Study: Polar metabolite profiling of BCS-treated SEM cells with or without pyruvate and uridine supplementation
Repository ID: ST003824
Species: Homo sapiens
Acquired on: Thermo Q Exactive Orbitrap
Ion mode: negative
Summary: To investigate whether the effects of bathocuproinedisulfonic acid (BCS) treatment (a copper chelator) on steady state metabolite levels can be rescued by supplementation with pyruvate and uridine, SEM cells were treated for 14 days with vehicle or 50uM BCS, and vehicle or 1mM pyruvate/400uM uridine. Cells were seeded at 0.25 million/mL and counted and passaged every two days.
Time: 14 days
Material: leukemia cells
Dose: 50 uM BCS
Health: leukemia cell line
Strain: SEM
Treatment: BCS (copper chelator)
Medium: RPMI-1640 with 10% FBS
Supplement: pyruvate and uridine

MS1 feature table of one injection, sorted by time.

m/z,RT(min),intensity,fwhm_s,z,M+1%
172.142,7.83,6.0e4,21,-,-
578.931,7.85,8.1e4,9,1,26
270.946,7.86,9.0e5,11,1,6
401.057,7.86,4.5e5,50,-,-
408.059,7.86,3.8e5,35,-,-
427.054,7.86,2.4e5,35,-,-
379.069,7.86,2.3e5,20,-,-
403.061,7.86,2.3e5,19,-,-
259.046,7.86,1.5e5,47,-,-
505.064,7.86,1.0e5,18,-,-
366.996,7.86,9.5e4,26,-,-
397.080,7.86,9.1e4,12,-,-
151.997,7.86,8.8e4,20,-,-
342.045,7.86,8.1e4,23,-,-
152.035,7.86,7.6e4,23,-,-
170.028,7.86,6.2e4,26,-,-
164.035,7.86,6.0e4,8,-,-
179.056,7.88,1.4e5,18,-,-
197.978,7.88,1.0e5,17,-,-
337.040,7.88,6.3e4,8,-,-
116.080,7.88,6.1e4,11,-,-
100.040,7.88,5.7e4,29,-,-
381.031,7.91,3.0e5,39,-,-
351.074,7.91,1.7e5,12,1,24
419.988,7.91,8.9e4,32,-,-
295.885,7.91,7.7e4,11,-,-
422.054,7.91,6.5e4,17,-,-
253.093,7.91,5.9e4,8,-,-
216.032,7.91,5.8e4,6,-,-
86.025,7.93,1.2e5,57,-,-
129.030,7.93,9.6e4,50,-,-
423.039,7.93,9.5e4,56,-,-
433.080,7.93,8.4e4,15,-,-
122.033,7.93,8.1e4,12,-,-
297.883,7.93,7.9e4,11,-,-
402.061,7.93,7.0e4,46,-,-
341.975,7.93,6.3e4,17,-,-
183.012,7.93,5.7e4,15,-,-
327.047,7.95,1.4e5,9,-,-
477.069,7.95,1.2e5,15,1,15
115.076,7.96,7.4e5,21,-,-
419.068,7.96,1.3e5,43,-,-
379.033,7.96,1.0e5,16,-,-
153.067,7.96,9.1e4,11,-,-
111.020,7.96,7.9e4,23,-,-
155.108,7.96,7.6e4,41,-,-
159.103,7.96,7.3e4,51,-,-
464.991,7.96,6.6e4,17,-,-
187.061,7.96,6.2e4,11,-,-
255.062,7.96,5.9e4,8,-,-
247.994,7.98,1.4e5,9,-,-
87.009,7.98,1.2e6,8,-,-
112.988,7.98,6.9e5,11,-,-
380.052,7.98,4.8e5,14,-,-
76.970,7.98,3.3e5,59,-,-
376.050,7.98,1.5e5,21,-,-
258.985,7.98,1.0e5,5,-,-
365.042,7.98,8.9e4,9,-,-
344.977,7.98,8.1e4,13,-,-
192.040,8.01,5.8e4,8,-,-
380.065,8.04,4.5e5,18,-,-
378.049,8.04,3.5e5,15,-,-
393.049,8.04,1.3e5,15,-,-
287.052,8.04,1.1e5,10,-,-
173.093,8.04,7.5e4,9,-,-
353.009,8.05,2.1e5,11,-,-
377.053,8.05,1.1e5,12,-,-
349.014,8.06,4.4e5,9,1,17
305.024,8.06,2.3e5,6,1,19
397.008,8.06,1.3e5,9,-,-
189.021,8.06,1.1e5,15,-,-
258.023,8.06,9.0e4,8,-,-
207.015,8.06,7.5e4,47,-,-
84.009,8.06,6.5e4,41,-,-
227.087,8.06,5.7e4,6,-,-
362.040,8.08,7.8e5,16,-,-
364.041,8.08,3.5e5,15,-,-
167.021,8.09,3.8e5,9,-,-
160.991,8.09,2.6e5,17,-,-
345.027,8.09,1.9e5,9,-,-
199.805,8.09,1.9e5,20,-,-
395.044,8.09,1.4e5,11,-,-
227.008,8.09,1.2e5,12,-,-
361.057,8.09,1.1e5,14,-,-
395.064,8.09,1.0e5,6,-,-
359.048,8.09,9.3e4,6,-,-
331.052,8.09,9.1e4,8,-,-
421.074,8.09,9.0e4,8,-,-
294.008,8.09,8.6e4,5,-,-
366.073,8.09,5.9e4,5,-,-
257.041,8.11,1.5e5,8,-,-
195.051,8.11,4.4e5,12,-,-
367.069,8.11,2.1e5,8,1,9
353.036,8.11,1.9e5,9,-,-
163.079,8.11,1.8e5,14,-,-
377.034,8.11,1.8e5,12,-,-
315.033,8.11,1.8e5,15,-,-
201.052,8.11,1.4e5,9,-,-
222.981,8.11,7.5e4,9,-,-
431.031,8.11,6.2e4,22,-,-
289.029,8.11,6.0e4,5,-,-
335.085,8.13,1.0e5,9,-,-
335.076,8.13,7.0e4,9,-,-
336.062,8.14,1.2e6,7,-,-
211.001,8.14,5.5e5,8,-,-
163.017,8.14,5.0e5,12,-,-
349.039,8.14,4.9e5,9,-,-
369.013,8.14,4.8e5,9,1,14
163.031,8.14,3.7e5,12,-,-
291.053,8.14,2.8e5,9,-,-
163.015,8.14,1.9e5,8,-,-
446.990,8.14,1.9e5,7,1,13
383.064,8.14,1.7e5,12,-,-
266.998,8.14,1.7e5,12,-,-
364.058,8.14,1.5e5,6,-,-
173.082,8.14,1.4e5,74,-,-
293.068,8.14,1.0e5,7,-,-
374.113,8.14,8.4e4,6,-,-
371.029,8.14,7.7e4,5,-,-
353.089,8.14,7.4e4,13,-,-
266.002,8.14,5.7e4,5,-,-
535.052,8.14,5.7e4,7,-,-
561.988,8.16,7.2e4,8,-,-
307.077,8.16,6.0e4,7,-,-
339.075,8.16,4.2e5,7,-,-
135.024,8.16,3.7e5,4,-,-
373.062,8.16,2.8e5,16,-,-
329.073,8.16,2.7e5,6,-,-
394.009,8.16,1.1e5,12,-,-
365.013,8.16,1.1e5,6,-,-
351.055,8.16,6.7e4,6,-,-
87.009,8.19,1.3e6,12,-,-
213.982,8.19,6.6e5,74,-,-
299.062,8.19,3.4e5,6,-,-
357.068,8.19,2.3e5,10,-,-
262.062,8.19,1.3e5,7,-,-
200.020,8.19,1.2e5,11,-,-
403.555,8.19,1.1e5,7,-,-
405.006,8.19,8.7e4,13,-,-
85.010,8.19,7.6e4,6,-,-
431.058,8.19,7.5e4,4,-,-
247.027,8.19,7.3e4,6,-,-
380.986,8.21,3.4e5,12,1,17
308.067,8.21,1.5e6,6,-,-
75.009,8.21,1.0e6,7,-,-
263.058,8.21,6.7e5,6,1,3
365.054,8.21,6.1e5,15,1,16
71.014,8.21,5.3e5,26,-,-
341.018,8.21,3.7e5,6,-,-
313.023,8.21,2.8e5,3,-,-
350.054,8.21,2.6e5,9,-,-
318.986,8.21,1.8e5,10,-,-
108.004,8.21,1.5e5,6,-,-
418.995,8.21,1.4e5,6,-,-
338.077,8.21,1.3e5,7,-,-
349.058,8.21,1.3e5,12,-,-
364.056,8.21,1.2e5,6,-,-
277.056,8.21,1.2e5,21,-,-
132.868,8.21,1.1e5,15,-,-
321.064,8.21,9.7e4,16,-,-
664.986,8.21,9.4e4,7,-,-
161.026,8.21,9.3e4,7,-,-
303.001,8.21,8.9e4,7,-,-
147.033,8.21,8.9e4,6,-,-
340.078,8.21,8.6e4,7,-,-
325.058,8.21,8.1e4,8,-,-
333.019,8.21,8.0e4,4,-,-
556.005,8.21,7.7e4,4,-,-
458.068,8.21,7.3e4,7,-,-
325.095,8.21,6.8e4,6,-,-
243.051,8.21,6.8e4,4,-,-
503.001,8.21,6.5e4,3,-,-
593.959,8.21,6.3e4,10,-,-
366.970,8.21,6.1e4,12,-,-
476.027,8.23,7.5e4,6,-,-
115.003,8.24,7.0e5,7,-,-
177.040,8.24,5.5e5,12,-,-
342.980,8.24,2.1e5,6,-,-
229.959,8.24,1.4e5,10,-,-
638.998,8.24,9.6e4,6,-,-
243.009,8.24,9.6e4,6,-,-
326.073,8.24,8.8e4,7,-,-
563.042,8.24,8.3e4,6,-,-
273.073,8.24,8.3e4,10,-,-
534.022,8.24,8.1e4,10,-,-
512.041,8.24,7.2e4,7,-,-
338.973,8.24,7.0e4,12,-,-
660.979,8.24,6.9e4,9,-,-
491.093,8.24,6.6e4,6,-,-
238.007,8.24,6.0e4,6,-,-
567.049,8.25,2.7e5,6,1,9
643.006,8.25,8.0e4,7,-,-
369.067,8.25,6.9e4,7,-,-
112.988,8.26,1.1e6,13,-,-
353.054,8.26,1.0e6,9,1,14
281.051,8.26,5.7e5,6,1,12
334.058,8.26,5.3e5,9,-,-
244.023,8.26,4.4e5,13,-,-
352.057,8.26,2.9e5,6,-,-
241.012,8.26,2.4e5,22,-,-
